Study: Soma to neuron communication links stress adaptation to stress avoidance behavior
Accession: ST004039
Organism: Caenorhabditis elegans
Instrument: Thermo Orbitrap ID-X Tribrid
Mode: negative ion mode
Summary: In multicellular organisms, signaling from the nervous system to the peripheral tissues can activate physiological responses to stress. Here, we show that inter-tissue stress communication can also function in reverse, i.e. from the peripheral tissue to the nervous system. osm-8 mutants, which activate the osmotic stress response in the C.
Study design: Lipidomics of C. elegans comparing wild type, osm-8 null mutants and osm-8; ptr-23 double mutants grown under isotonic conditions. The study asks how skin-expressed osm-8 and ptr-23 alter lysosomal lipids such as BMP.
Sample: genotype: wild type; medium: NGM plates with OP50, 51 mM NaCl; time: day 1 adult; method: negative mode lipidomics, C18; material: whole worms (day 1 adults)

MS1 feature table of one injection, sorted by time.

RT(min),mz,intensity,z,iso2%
3.25,519.3169,5.7e4,-,-
3.25,573.3281,5.4e4,-,-
3.25,460.3274,5.4e4,-,-
3.25,545.2598,4.8e4,-,-
3.25,515.3220,4.7e4,-,-
3.27,662.3643,2.1e5,1,-
3.27,1108.7529,1.5e5,1,-
3.27,573.3896,1.4e5,-,-
3.27,566.3456,1.0e5,-,-
3.27,357.2042,9.1e4,-,-
3.27,473.2023,7.0e4,-,-
3.27,289.1654,6.7e4,-,-
3.27,267.1599,5.8e4,-,-
3.27,517.2286,5.7e4,-,-
3.27,434.2108,5.6e4,-,-
3.27,330.1637,5.3e4,-,-
3.27,389.1448,5.1e4,-,-
3.27,274.1011,4.7e4,-,-
3.27,353.1601,4.6e4,-,-
3.30,669.4081,3.1e5,1,-
3.30,313.2746,3.0e5,1,-
3.30,381.1405,2.5e5,-,-
3.30,411.2747,1.9e5,-,-
3.30,513.3684,1.0e5,-,-
3.30,1115.7961,9.6e4,-,-
3.30,590.3799,8.1e4,-,-
3.30,534.2805,7.6e4,-,-
3.30,388.3064,7.4e4,-,-
3.30,583.3358,6.6e4,-,-
3.30,491.2128,4.7e4,-,-
3.30,459.1867,4.7e4,-,-
3.30,317.9764,4.6e4,-,-
3.30,503.2128,4.5e4,-,-
3.32,402.2856,3.4e5,1,-
3.32,342.2645,2.0e5,-,-
3.32,298.2386,1.1e5,-,-
3.32,390.2855,7.5e4,-,-
3.32,369.1550,5.9e4,-,-
3.32,332.1430,5.8e4,-,-
3.32,280.2361,5.5e4,-,-
